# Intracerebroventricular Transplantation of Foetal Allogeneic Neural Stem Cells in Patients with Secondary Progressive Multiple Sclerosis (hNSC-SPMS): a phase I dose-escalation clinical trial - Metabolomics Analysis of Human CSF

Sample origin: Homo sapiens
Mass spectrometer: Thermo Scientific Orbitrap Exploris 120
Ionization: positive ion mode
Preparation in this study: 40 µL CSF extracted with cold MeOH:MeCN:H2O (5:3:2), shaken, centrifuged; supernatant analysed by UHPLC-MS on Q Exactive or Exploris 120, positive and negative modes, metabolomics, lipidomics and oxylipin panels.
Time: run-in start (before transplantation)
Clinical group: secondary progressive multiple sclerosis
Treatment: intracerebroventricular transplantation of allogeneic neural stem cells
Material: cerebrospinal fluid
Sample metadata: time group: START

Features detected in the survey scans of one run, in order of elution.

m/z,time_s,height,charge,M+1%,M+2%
113.0294,91,5.6e4,-,-,-
100.0759,91,4.3e5,-,-,-
265.2526,92,8.8e4,-,-,-
234.9566,92,5.3e4,-,-,-
98.0162,92,7.1e4,-,-,-
178.9749,92,6.2e4,-,-,-
90.0054,93,1.3e5,-,-,-
169.1222,93,6.3e4,-,-,-
83.0856,93,5.7e4,-,-,-
257.2475,93,7.5e4,-,-,-
90.5071,93,3.1e5,-,-,-
153.9485,93,1.2e5,-,-,-
456.1682,93,8.4e4,-,-,-
169.9603,93,6.3e4,-,-,-
119.0295,94,8.9e4,-,-,-
263.2370,94,6.9e4,-,-,-
99.5143,94,7.8e4,-,-,-
143.9590,94,5.9e4,-,-,-
135.0805,94,6.5e4,-,-,-
241.2162,94,6.2e4,-,-,-
114.9717,95,1.1e5,-,-,-
130.9665,95,1.8e5,-,-,-
160.9725,95,5.2e4,-,-,-
176.9719,95,2.9e5,-,-,-
151.9497,95,1.8e5,-,-,-
173.0808,95,6.8e4,-,-,-
77.0011,95,6.3e4,-,-,-
87.5055,95,6.1e4,-,-,-
90.5070,96,3.0e5,-,-,-
174.1277,96,9.1e4,-,-,-
166.0861,96,6.3e4,-,-,-
157.9738,96,9.7e4,-,-,-
149.9528,97,2.8e5,-,-,-
91.0277,97,5.6e4,-,-,-
112.5192,97,5.4e4,-,-,-
171.1014,97,5.4e4,-,-,-
146.0529,97,5.9e4,-,-,-
441.1886,98,1.0e5,-,-,-
119.0295,98,9.4e4,-,-,-
276.8967,98,9.4e4,-,-,-
331.9153,99,5.5e4,-,-,-
186.9562,100,4.6e5,-,-,-
90.5071,100,3.6e5,-,-,-
99.5151,100,5.4e4,-,-,-
103.0392,101,2.1e5,-,-,-
98.0162,101,9.2e4,-,-,-
201.9909,101,9.0e4,-,-,-
87.5057,101,5.7e4,-,-,-
186.9809,101,1.2e5,-,-,-
183.9856,101,9.8e4,-,-,-
159.0652,101,5.8e4,-,-,-
611.1685,101,5.4e4,-,-,-
215.0162,101,1.4e5,-,-,-
257.2111,101,6.3e4,-,-,-
87.0442,103,9.5e4,-,-,-
99.0443,103,1.2e5,-,-,-
240.1806,104,4.8e5,1,9,-
117.5302,104,8.4e4,-,-,-
340.2847,104,6.1e4,-,-,-
247.1665,104,1.2e5,-,-,-
252.0728,104,2.3e5,-,-,-
156.0421,104,9.9e4,-,-,-
233.0996,104,7.8e4,-,-,-
173.0798,104,6.4e4,-,-,-
100.0141,104,1.6e5,-,-,-
115.9642,104,1.5e5,-,-,-
220.1179,104,8.9e4,-,-,-
107.5175,104,8.7e4,-,-,-
327.2531,104,7.5e4,-,-,-
144.1020,104,6.4e4,-,-,-
234.1319,104,5.7e4,-,-,-
271.2268,105,6.6e5,-,-,-
126.0551,105,1.2e5,-,-,-
119.0294,105,1.0e5,-,-,-
101.0599,105,7.8e4,-,-,-
214.0896,105,6.6e5,-,-,-
280.9968,105,6.1e5,-,-,-
467.0226,105,5.4e5,-,-,-
140.0683,105,5.1e5,-,-,-
168.0311,105,3.0e5,-,-,-
182.0691,105,2.9e5,-,-,-
179.5391,105,2.9e5,-,-,-
147.5178,105,2.5e5,-,-,-
232.1544,105,2.5e5,-,-,-
322.0234,105,2.2e5,-,-,-
156.5231,105,1.4e5,-,-,-
166.0863,105,1.4e5,-,-,-
158.0281,105,1.2e5,-,-,-
299.0074,105,1.1e5,-,-,-
138.5124,105,7.8e4,-,-,-
429.0888,105,6.0e4,-,-,-
317.0445,105,5.8e4,-,-,-
152.0706,105,5.7e4,-,-,-
508.9607,106,4.5e5,-,-,-
173.1285,106,3.8e5,-,-,-
208.0316,106,2.6e5,-,-,-
277.1258,106,2.2e5,-,-,-
311.9946,106,1.2e5,-,-,-
151.0989,106,1.1e5,-,-,-
510.9589,106,1.1e5,-,-,-
308.1526,106,9.0e4,-,-,-
213.1234,106,8.7e4,-,-,-
195.1104,106,6.8e4,-,-,-
174.0292,106,6.3e4,-,-,-
269.2475,106,5.7e4,-,-,-
103.9556,106,6.5e5,-,-,-
247.1152,106,1.4e5,-,-,-
194.9750,106,1.1e5,-,-,-
166.0838,106,1.1e5,-,-,-
174.1125,106,8.3e4,-,-,-
221.0346,106,6.4e4,-,-,-
175.0964,106,5.2e4,-,-,-
157.0836,106,3.9e5,-,-,-
247.1289,106,3.1e5,-,-,-
105.9537,106,3.0e5,-,-,-
145.9793,106,1.9e5,-,-,-
136.1121,106,1.6e5,-,-,-
258.2177,106,1.3e5,-,-,-
98.0162,106,1.1e5,-,-,-
189.9798,106,6.9e4,-,-,-
199.1805,106,6.8e4,-,-,-
147.0377,106,3.8e5,-,-,-
147.9774,106,8.5e4,-,-,-
243.1955,106,6.7e4,-,-,-
170.1176,107,5.9e5,-,-,-
90.5070,107,3.4e5,-,-,-
299.2581,107,3.1e5,1,23,-
275.1101,107,1.6e5,-,-,-
201.0733,107,1.1e5,-,-,-
114.9643,107,1.1e5,-,-,-
146.1176,107,8.3e4,-,-,-
157.0859,107,7.3e4,-,-,-
224.1280,107,6.9e4,-,-,-
123.0554,107,6.4e4,-,-,-
194.1153,107,3.9e5,-,-,-
99.0108,107,2.5e5,-,-,-
159.0917,107,2.5e5,-,-,-
137.0962,107,2.3e5,-,-,-
155.1067,107,1.9e5,-,-,-
187.0941,107,1.8e5,-,-,-
146.0601,107,1.5e5,-,-,-
171.1129,107,1.4e5,-,-,-
522.9367,107,1.3e5,-,-,-
524.9346,107,9.5e4,-,-,-
140.9618,107,8.8e4,-,-,-
321.1520,107,8.8e4,-,-,-
112.9670,107,8.5e4,-,-,-
129.9790,107,6.7e4,-,-,-
126.0276,107,6.3e4,-,-,-
365.1936,107,6.2e4,-,-,-
109.1014,107,6.1e4,-,-,-
251.2006,107,6.0e4,-,-,-
197.1172,107,5.6e4,-,-,-
211.1329,107,5.6e4,-,-,-
506.9626,107,5.4e5,1,13,-
195.1128,107,4.1e5,-,-,-
280.9969,107,2.2e5,-,-,-
156.1019,107,1.5e5,-,-,-
119.0294,107,1.5e5,-,-,-
124.0394,107,1.3e5,-,-,-
169.0859,107,1.0e5,-,-,-
173.0808,107,9.7e4,-,-,-
127.0755,107,7.3e4,-,-,-
78.9990,107,6.3e4,-,-,-
142.0863,107,6.2e4,-,-,-
147.0309,107,6.0e4,-,-,-
113.0711,107,5.6e4,-,-,-
190.9793,107,3.3e5,-,-,-
319.1364,107,1.5e5,-,-,-
114.9672,107,1.3e5,-,-,-
115.0755,107,1.0e5,-,-,-
200.9957,107,9.7e4,-,-,-
117.9597,107,9.6e4,-,-,-
183.1016,107,8.9e4,-,-,-
113.0599,107,8.5e4,-,-,-
83.0605,107,8.4e4,-,-,-
328.9156,107,7.2e4,-,-,-
151.0754,107,7.0e4,-,-,-
145.0352,107,6.4e4,-,-,-
152.0707,107,6.3e4,-,-,-
155.9907,107,6.1e4,-,-,-
158.0964,108,3.7e5,-,-,-
556.1732,108,7.3e4,-,-,-
158.9861,108,7.0e4,-,-,-
296.0379,108,5.8e4,-,-,-
234.1320,108,5.5e4,-,-,-
327.2014,108,7.2e5,-,-,-
246.1700,108,6.9e5,-,-,-
183.0991,108,4.0e5,-,-,-
143.1068,108,1.5e5,-,-,-
201.1097,108,1.4e5,-,-,-
633.1508,108,8.5e4,-,-,-
630.1924,108,7.1e4,-,-,-
171.1016,108,5.2e4,-,-,-
393.2096,108,8.1e5,-,-,-
247.1441,108,6.6e5,-,-,-
157.0836,108,3.6e5,-,-,-
269.1261,108,2.9e5,-,-,-
225.1097,108,2.7e5,-,-,-
211.0826,108,2.3e5,-,-,-
